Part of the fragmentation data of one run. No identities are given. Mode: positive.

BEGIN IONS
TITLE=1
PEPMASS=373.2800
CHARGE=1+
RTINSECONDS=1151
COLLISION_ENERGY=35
129.074 16
130.084 19
147.053 100
173.082 3
199.096 31
227.060 49
242.231 6
260.219 24
338.294 23
355.142 9
356.098 3
364.388 9
END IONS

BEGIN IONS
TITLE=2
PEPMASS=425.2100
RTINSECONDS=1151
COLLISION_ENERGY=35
147.067 4
174.982 9
213.052 8
226.102 4
235.098 9
237.045 5
249.914 4
276.033 17
278.197 7
294.094 100
308.355 5
379.318 9
380.210 6
381.341 4
389.195 12
390.273 6
396.309 4
402.318 6
407.176 54
408.038 13
417.152 14
418.835 5
END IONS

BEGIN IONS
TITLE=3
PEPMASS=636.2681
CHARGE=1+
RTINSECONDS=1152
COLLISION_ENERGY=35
244.138 4
288.854 6
306.884 4
324.287 9
325.025 100
342.723 13
358.312 4
479.429 4
486.943 47
504.843 11
600.335 4
617.438 15
618.475 12
619.510 4
END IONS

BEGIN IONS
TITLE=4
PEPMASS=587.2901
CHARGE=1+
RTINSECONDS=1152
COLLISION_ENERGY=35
276.103 5
294.121 60
345.114 7
359.353 8
402.241 6
415.281 16
440.367 9
454.211 12
455.459 6
458.503 10
472.462 12
498.300 8
501.383 8
543.278 6
550.446 13
551.344 7
565.133 6
568.337 49
569.387 100
570.518 16
577.755 17
578.596 11
END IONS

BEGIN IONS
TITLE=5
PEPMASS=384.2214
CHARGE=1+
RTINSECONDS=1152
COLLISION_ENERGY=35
131.964 49
162.848 27
235.128 5
252.958 100
348.256 5
366.295 20
END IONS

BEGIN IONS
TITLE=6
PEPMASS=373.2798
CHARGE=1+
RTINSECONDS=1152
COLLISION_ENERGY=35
128.990 21
130.052 19
147.065 100
199.111 23
227.092 35
242.099 4
260.188 18
338.360 19
355.429 13
364.028 5
END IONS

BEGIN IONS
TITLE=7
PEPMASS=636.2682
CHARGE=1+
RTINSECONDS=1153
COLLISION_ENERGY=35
244.287 3
270.907 4
289.069 3
307.045 4
324.948 100
342.879 12
486.892 57
498.423 3
504.812 8
617.398 11
618.326 16
619.537 4
END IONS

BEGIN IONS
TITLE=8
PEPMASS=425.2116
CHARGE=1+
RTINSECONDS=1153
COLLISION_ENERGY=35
182.029 10
213.099 47
224.187 35
245.124 31
263.044 35
270.210 13
293.986 8
297.173 25
309.387 10
313.132 17
365.177 10
379.093 24
380.088 11
390.299 9
391.303 10
398.410 14
403.980 35
407.456 39
408.343 100
409.134 45
417.028 40
417.847 8
END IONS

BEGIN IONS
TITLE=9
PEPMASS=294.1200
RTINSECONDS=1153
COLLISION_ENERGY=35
128.978 54
231.093 4
276.096 100
277.154 47
END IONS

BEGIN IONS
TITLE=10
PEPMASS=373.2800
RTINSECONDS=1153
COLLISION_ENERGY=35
129.121 19
130.050 16
146.966 100
199.123 21
226.994 33
242.119 4
260.273 28
338.268 21
355.262 7
END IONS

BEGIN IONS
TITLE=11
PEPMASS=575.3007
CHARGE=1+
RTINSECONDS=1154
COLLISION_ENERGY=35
217.098 10
227.088 6
234.262 5
313.235 8
330.102 5
331.206 25
332.225 4
341.327 4
342.218 11
349.096 33
425.269 10
428.426 5
429.383 4
443.178 76
444.097 10
460.323 16
462.352 6
539.355 9
540.454 7
556.675 17
557.386 100
558.382 37
END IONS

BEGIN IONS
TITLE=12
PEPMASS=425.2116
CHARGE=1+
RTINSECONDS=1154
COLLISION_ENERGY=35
197.171 15
213.200 13
224.120 14
237.167 10
244.903 15
255.030 21
264.082 10
279.211 16
298.285 24
302.991 12
313.018 28
327.402 11
362.682 23
378.206 13
381.457 31
390.178 12
391.182 11
393.666 12
398.279 14
407.380 46
408.165 100
409.120 67
END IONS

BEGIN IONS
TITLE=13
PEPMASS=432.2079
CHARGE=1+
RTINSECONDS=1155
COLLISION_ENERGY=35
171.024 13
187.085 4
219.063 3
220.010 3
225.958 5
227.079 3
244.080 46
262.156 32
272.254 3
285.106 10
299.339 8
300.124 90
300.993 4
319.159 19
396.228 5
397.209 7
414.146 60
415.270 100
END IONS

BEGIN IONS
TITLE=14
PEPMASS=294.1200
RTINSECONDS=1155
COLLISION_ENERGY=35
128.984 42
231.189 4
276.113 100
277.166 38
END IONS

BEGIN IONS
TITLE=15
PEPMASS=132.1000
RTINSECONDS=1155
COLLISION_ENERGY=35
85.912 100
END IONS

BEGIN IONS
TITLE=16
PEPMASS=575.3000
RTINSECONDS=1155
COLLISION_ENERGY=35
216.992 8
227.145 4
234.171 4
313.058 5
330.313 5
331.133 24
341.270 3
342.191 6
349.159 34
415.253 5
425.288 8
428.357 4
443.237 73
444.233 5
460.494 6
462.234 4
539.419 8
540.346 3
557.202 100
558.381 29
END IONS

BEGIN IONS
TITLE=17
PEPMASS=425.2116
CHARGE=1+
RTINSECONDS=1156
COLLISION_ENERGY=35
194.883 6
195.995 8
204.091 6
213.230 25
224.102 14
245.051 5
279.293 30
288.318 19
297.261 18
311.331 6
312.081 9
313.361 10
326.688 6
336.158 16
354.244 10
365.123 7
380.306 6
390.401 32
397.761 17
407.312 32
408.178 100
409.319 42
END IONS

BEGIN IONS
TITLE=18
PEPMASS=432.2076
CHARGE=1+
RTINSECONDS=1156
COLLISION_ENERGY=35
171.067 14
186.988 4
220.158 5
225.993 7
227.063 6
244.155 47
245.038 4
262.088 39
271.975 7
285.216 6
300.069 100
301.154 8
319.048 32
396.120 4
397.298 5
413.403 12
414.256 58
415.231 100
END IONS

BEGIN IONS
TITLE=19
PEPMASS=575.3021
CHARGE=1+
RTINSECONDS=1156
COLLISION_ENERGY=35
189.008 3
217.125 6
227.113 4
234.134 6
313.134 7
331.256 16
342.004 9
349.204 43
402.486 4
415.320 4
425.253 12
428.681 3
443.300 80
444.243 4
460.330 7
512.354 4
530.471 3
539.332 5
540.313 7
556.642 20
557.352 100
558.330 33
END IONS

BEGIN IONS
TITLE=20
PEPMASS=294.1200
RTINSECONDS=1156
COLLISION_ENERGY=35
128.957 50
231.239 4
276.094 100
277.153 41
END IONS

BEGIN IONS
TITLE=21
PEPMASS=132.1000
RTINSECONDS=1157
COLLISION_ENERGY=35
85.941 100
END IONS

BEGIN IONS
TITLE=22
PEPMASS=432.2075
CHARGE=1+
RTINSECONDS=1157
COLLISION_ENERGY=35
171.069 16
187.060 3
220.151 4
226.069 8
227.023 6
244.097 42
262.110 32
272.261 5
285.151 5
300.051 100
301.118 6
318.396 4
319.204 26
396.249 4
397.323 5
413.462 10
414.414 49
415.242 84
END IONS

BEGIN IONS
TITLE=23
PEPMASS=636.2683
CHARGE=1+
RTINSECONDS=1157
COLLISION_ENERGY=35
244.118 6
271.012 7
324.342 8
324.997 100
325.957 40
342.814 8
387.176 7
419.383 5
437.272 43
486.817 49
487.967 47
490.309 8
491.302 7
504.747 10
506.118 5
522.633 4
592.499 4
601.546 4
602.299 4
618.521 38
619.550 34
620.438 12
END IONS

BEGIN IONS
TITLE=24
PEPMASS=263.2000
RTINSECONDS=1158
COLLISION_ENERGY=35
86.075 6
129.837 11
132.150 19
148.179 17
148.994 14
150.013 60
175.916 6
198.968 100
200.163 11
217.188 28
218.132 7
220.812 16
223.119 10
245.117 77
248.179 6
END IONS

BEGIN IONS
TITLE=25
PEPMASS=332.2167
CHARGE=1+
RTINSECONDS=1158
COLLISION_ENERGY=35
185.102 6
199.059 20
213.010 100
243.107 19
314.211 64
END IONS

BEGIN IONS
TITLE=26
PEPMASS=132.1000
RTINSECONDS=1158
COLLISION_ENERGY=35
85.901 100
END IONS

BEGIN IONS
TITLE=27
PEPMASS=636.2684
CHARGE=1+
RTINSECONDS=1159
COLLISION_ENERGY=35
244.214 5
324.281 11
324.916 100
325.978 51
359.332 5
437.332 45
446.337 6
473.316 7
487.023 44
487.939 40
490.487 9
491.306 7
499.302 7
505.143 9
508.336 6
583.459 6
586.846 8
602.408 8
618.327 19
619.324 44
620.388 15
628.543 5
END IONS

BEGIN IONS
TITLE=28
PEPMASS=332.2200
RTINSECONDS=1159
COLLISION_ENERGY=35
185.108 7
199.021 16
213.098 100
243.095 18
314.187 69
END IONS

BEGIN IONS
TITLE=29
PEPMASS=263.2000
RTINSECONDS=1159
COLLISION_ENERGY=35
120.012 5
125.869 4
132.039 9
145.124 9
147.865 8
149.055 8
166.061 9
175.116 7
186.804 5
199.106 21
204.181 3
213.098 6
217.153 15
223.073 4
227.045 7
232.790 4
235.232 11
245.005 100
246.084 29
254.750 23
END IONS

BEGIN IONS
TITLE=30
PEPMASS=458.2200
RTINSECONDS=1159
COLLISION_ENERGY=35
244.065 12
245.112 100
439.505 5
440.339 8
441.303 4
END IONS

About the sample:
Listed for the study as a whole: food metagenome, blank sample
Instrument: LTQ-FT (Thermo Fisher Scientific)
Sample: organism: food metagenome; food: Natto
Dataset: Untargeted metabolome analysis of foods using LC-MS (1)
